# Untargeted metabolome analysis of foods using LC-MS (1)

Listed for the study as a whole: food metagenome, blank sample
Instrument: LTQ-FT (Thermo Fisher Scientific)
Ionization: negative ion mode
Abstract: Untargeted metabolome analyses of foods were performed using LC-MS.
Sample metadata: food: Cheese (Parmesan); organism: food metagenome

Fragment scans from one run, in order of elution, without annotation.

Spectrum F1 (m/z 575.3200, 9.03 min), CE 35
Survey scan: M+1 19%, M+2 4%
m/z = 301.2881 417.2451 474.3850 479.3689 484.2134 501.3939 513.4389 514.3948 528.2958 529.0386 531.3896 545.4321 557.3731 558.2941
relative abundance = 16 4 18 5 5 34 19 8 7 10 100 48 5 23

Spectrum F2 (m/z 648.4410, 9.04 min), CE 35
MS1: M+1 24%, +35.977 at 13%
m/z = 273.2397 330.4016 374.2314 503.2805 532.9910 556.3481 559.1767 575.1270 585.5953 601.6864 602.4105 621.0945 630.8013 638.3971
relative abundance = 7 30 100 23 6 15 9 11 7 54 43 6 18 6

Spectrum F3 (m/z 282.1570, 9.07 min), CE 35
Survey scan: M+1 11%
m/z = 109.9410 120.0935 121.9734 144.9902 154.1396 184.0764 193.2031 196.0369 220.1592 238.2384 264.0958
relative abundance = 3 1 1 60 18 3 4 1 100 50 20

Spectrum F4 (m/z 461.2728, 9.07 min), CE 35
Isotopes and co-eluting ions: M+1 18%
m/z = 238.2666 256.0685 257.2239 258.2557 360.3126 369.4571 387.4786 399.4078 415.1789 417.3192 425.3015 443.2803
relative abundance = 1 2 2 3 10 2 3 3 7 100 1 1

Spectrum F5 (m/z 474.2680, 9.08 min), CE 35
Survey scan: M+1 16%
m/z = 229.1284 342.3491 360.3476 384.3989 386.1365 410.3342 427.3125 428.1749 432.1771 439.2754 440.3072 444.4258 456.4860 457.2853
relative abundance = 1 2 11 4 1 22 12 12 1 2 18 100 18 19

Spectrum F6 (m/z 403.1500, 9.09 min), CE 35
m/z = 127.9336 145.1420 238.2291 256.1682 257.2135 288.9187 357.3008 384.2632 385.3608
relative abundance = 3 1 6 23 6 2 100 32 8

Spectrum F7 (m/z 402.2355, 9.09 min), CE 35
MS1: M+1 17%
m/z = 128.0463 238.2214 256.1618 257.2372 288.9630 357.2094 384.2720 385.3281
relative abundance = 2 2 8 6 3 100 10 8

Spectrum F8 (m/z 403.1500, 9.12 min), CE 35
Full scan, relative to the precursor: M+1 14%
m/z = 128.0318 145.0054 238.1555 256.1594 257.1338 273.1151 289.0140 357.2473 384.2741 385.2921
relative abundance = 2 1 3 16 3 2 10 100 17 4

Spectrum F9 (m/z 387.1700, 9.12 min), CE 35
m/z = 145.1113 155.0769 224.1547 241.2599 273.0382 341.2191 353.2369 369.7788 370.3983
relative abundance = 2 1 2 3 13 100 39 5 31

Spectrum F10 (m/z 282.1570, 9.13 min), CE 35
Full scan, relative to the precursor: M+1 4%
m/z = 107.9485 121.9748 135.9540 145.0235 154.1272 167.0058 184.2191 193.2460 196.0078 203.2075 220.1492 235.9302 238.2274 264.2185
relative abundance = 2 2 2 74 20 6 6 6 1 2 100 3 61 28

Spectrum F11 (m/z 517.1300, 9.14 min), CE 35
m/z = 272.9747 401.1358 402.9874 470.2688 471.2870 472.7736 498.3997
relative abundance = 1 1 15 3 100 1 1

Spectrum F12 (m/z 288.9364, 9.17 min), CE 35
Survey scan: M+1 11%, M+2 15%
m/z = 158.9898 174.8860 244.2442 244.9415 261.0868
relative abundance = 8 100 4 33 2
